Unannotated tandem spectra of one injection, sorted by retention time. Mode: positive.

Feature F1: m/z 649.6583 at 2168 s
312.3179 100
338.3821 22
631.4661 5
593.4030 4
589.4907 4
632.5342 2

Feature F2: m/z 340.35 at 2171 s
323.3651 100
305.3383 46
322.3474 11
304.3371 5
296.3702 3
256.2848 3
284.3212 3
270.3263 3
303.3289 3
255.2491 3
228.2629 2
242.2834 2
241.2859 2

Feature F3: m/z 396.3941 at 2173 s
378.4064 100
354.3645 33
368.3583 28
327.3170 21
360.3748 20
379.3830 17
336.4146 12
337.3251 11
351.3576 11
364.3959 9
123.1644 7
338.3464 6
284.2083 6
192.1992 6
109.1503 6
350.3837 5
340.2150 5
111.1438 5

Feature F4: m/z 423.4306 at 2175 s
405.3865 100
99.0853 65
140.1252 55
367.3225 53
155.1632 38
377.3445 20
406.3594 18
123.0911 17
350.3093 17
137.1128 10
387.3780 8
151.1985 7
349.3519 7
284.3459 6
95.1139 5
109.0729 4
363.4360 4
395.4360 4

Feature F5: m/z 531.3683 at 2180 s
513.4650 100
475.2767 32
486.4522 26
473.4705 12
514.4676 8
495.4850 7
487.5068 7
485.5886 6
512.7776 6
459.4492 6
489.5511 6
457.3088 5
471.4502 4
447.3979 4
401.4354 4
309.2239 3
295.2652 3
319.3499 3

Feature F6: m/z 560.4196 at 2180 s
417.2537 100
361.1929 68
473.3135 34
459.2616 22
316.3269 22
168.1866 18
146.8933 18
321.8164 18
259.9680 18
286.9873 17
342.0125 16

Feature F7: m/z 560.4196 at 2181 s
473.3188 100
542.3940 65
543.2908 38
515.3773 29
476.3512 19
541.3801 17
502.4635 16
504.4221 11
500.4330 8
499.3405 6
520.5793 6
514.3787 6
525.1438 6
478.8267 5
517.3051 5
475.4305 5
459.3890 5
498.5661 5

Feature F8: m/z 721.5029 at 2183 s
703.5077 100
661.6549 99
663.6064 61
184.1427 48
704.5345 35
591.4860 31
647.7128 29
589.5989 26
685.8005 26
662.8011 25
677.3282 25
431.2947 23
645.7953 17
583.4170 16
307.3600 16
293.1581 16
686.9478 15
712.1451 14

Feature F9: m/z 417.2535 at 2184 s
361.1917 100
305.1292 25
417.2542 11
249.0669 3

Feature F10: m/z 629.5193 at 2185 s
629.5212 100
517.3959 43
431.3355 22
543.4598 9
475.3985 7
461.3336 3
487.3983 3
614.4971 2
363.2733 2
500.4057 1
557.4773 1

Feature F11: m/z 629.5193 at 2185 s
517.4264 100
431.3393 19
543.5088 15
487.4773 8
461.3561 5
518.4217 4
364.3081 4
612.5262 3
475.3929 2
342.4122 2
599.5495 2

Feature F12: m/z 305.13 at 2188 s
305.1295 100
249.0671 84

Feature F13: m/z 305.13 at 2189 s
249.0406 100
287.1402 5

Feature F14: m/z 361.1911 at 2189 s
361.1918 100
305.1293 96
306.1328 85
249.0670 28
250.0700 17

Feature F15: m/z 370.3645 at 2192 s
352.3998 100
314.3642 44
353.3100 17
334.3738 8
325.3738 5
310.3676 4
355.1456 4
324.3827 4
167.1824 3

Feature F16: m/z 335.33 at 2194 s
335.3305 100
123.1166 11
109.1009 11
167.1427 10
317.3200 7
111.1164 6
95.0850 6
125.0958 6
97.1008 6
137.1322 5
191.1789 5
149.1322 5
121.1007 4
97.0644 4
107.0852 3
125.1323 3
177.1638 3
151.1476 3

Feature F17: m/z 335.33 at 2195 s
335.3268 100
317.3294 96
191.2427 30
123.1273 17
125.1413 12
277.3110 9
149.1534 8
261.2881 6
209.2560 6
163.2043 5
221.2459 4
207.1711 4
291.3592 4
81.0924 3
251.2743 3
121.1409 3
279.2914 3
247.2909 3

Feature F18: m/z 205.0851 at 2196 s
149.1320 100
121.1008 95
135.1168 83
205.0884 63
95.1015 37
142.0166 33
182.7950 32

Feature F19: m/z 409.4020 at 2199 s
109.1008 100
123.1165 87
97.1007 59
151.1478 57
111.1164 56
137.1321 52
95.0850 48
165.1634 29
125.1322 28
149.1322 16
191.1792 15
163.1478 14
135.1167 12
121.1010 11
99.0801 11
127.1112 11
179.1785 9
391.3916 8

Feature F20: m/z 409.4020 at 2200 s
391.3459 100
373.3892 18
151.1472 17
123.1252 12
165.1765 10
109.1133 10
193.1597 8
111.1072 8
137.0878 7
125.0981 7
179.1928 6
95.0753 6
207.2375 5
353.2718 5
191.2250 5
97.0883 5
267.2871 5
225.1296 4

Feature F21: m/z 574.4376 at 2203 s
255.2293 100
556.5831 98
256.3029 68
565.5929 43
529.4013 34
557.3776 33
515.4715 29
519.0519 29
539.2867 22
555.6490 20
518.3921 19
511.5117 13
462.5065 13
473.3589 13
455.4274 12
427.4159 11
461.2910 11
542.8330 9

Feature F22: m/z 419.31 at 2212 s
149.0229 100
363.1975 35
362.1954 11
307.1349 6
123.1165 3
306.1318 3
407.1051 2
401.3776 2
137.1334 2
416.0601 2

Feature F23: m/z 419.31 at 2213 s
275.0908 100
127.1094 77
363.2422 27
85.1074 26
293.2230 19
401.3755 13
289.1001 13
113.1249 12
261.1013 12
141.0974 11
71.1039 9
362.2560 7
149.0024 5
279.1650 4
307.1845 4
167.0538 3

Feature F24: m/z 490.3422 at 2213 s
378.1897 100
377.1865 35
434.2525 28
322.1281 12
321.1241 11
433.2517 5
336.3599 3
109.1000 3
91.1029 3
320.1508 3
368.2733 2
222.2492 2
231.8009 2
304.1205 2
162.8349 2
194.8457 2

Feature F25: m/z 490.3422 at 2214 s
434.2998 100
433.3817 19
472.4597 16
473.3649 11
378.2610 8
377.2742 3
432.7338 3
455.3477 2

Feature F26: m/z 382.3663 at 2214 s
324.3335 100
323.3511 39
355.3760 27
285.3346 27
109.1008 14
327.0772 13
365.3622 10
327.2678 10
284.3292 8
155.1057 7
99.0447 6
95.0851 5
149.0607 5
299.3127 5
123.1164 4
323.3201 4
171.0935 4
141.8148 4

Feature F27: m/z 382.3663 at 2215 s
365.3771 100
355.3932 62
324.3687 25
327.1573 22
323.2213 18
338.3919 11
366.3331 11
347.3986 7
271.2369 5
298.3230 5
354.4085 5
155.1004 5
341.3471 5
295.3186 4
247.2416 4
253.2309 4
356.2237 3
229.2798 3

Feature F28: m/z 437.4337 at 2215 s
109.1008 100
123.1165 71
111.1164 69
151.1478 62
97.1007 59
137.1322 45
95.0850 44
125.1321 32
165.1635 23
191.1791 21
149.1322 17
127.1114 15
193.1947 14
179.1791 13
419.3873 8
233.2262 7
139.1478 7
135.1165 6

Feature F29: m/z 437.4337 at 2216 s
419.4019 100
151.1164 69
401.3874 54
109.0954 51
193.1212 46
123.0829 44
125.0733 42
165.1058 39
137.1114 29
111.1065 27
95.0734 26
179.1808 26
97.1099 25
392.3293 23
139.1427 21
191.1302 21
393.4175 20
420.3370 18

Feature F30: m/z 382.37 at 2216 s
323.3300 100
322.3457 38
382.3745 37
284.3305 31
354.3722 19
364.3613 10
99.0435 5
340.3560 4
352.3567 4
109.1009 4
95.0851 3
298.3099 3
282.3148 3
270.3150 2
97.1007 2

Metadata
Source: Homo sapiens
Mass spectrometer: LTQ Orbitrap Velos
This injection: method: lipidomics, positive mode, HSS T3 column, LTQ Orbitrap Velos; extract: MPLEx chloroform phase (lipids); time: 36 h; treatment: mock infection; material: primary human microvascular endothelial cells
Study: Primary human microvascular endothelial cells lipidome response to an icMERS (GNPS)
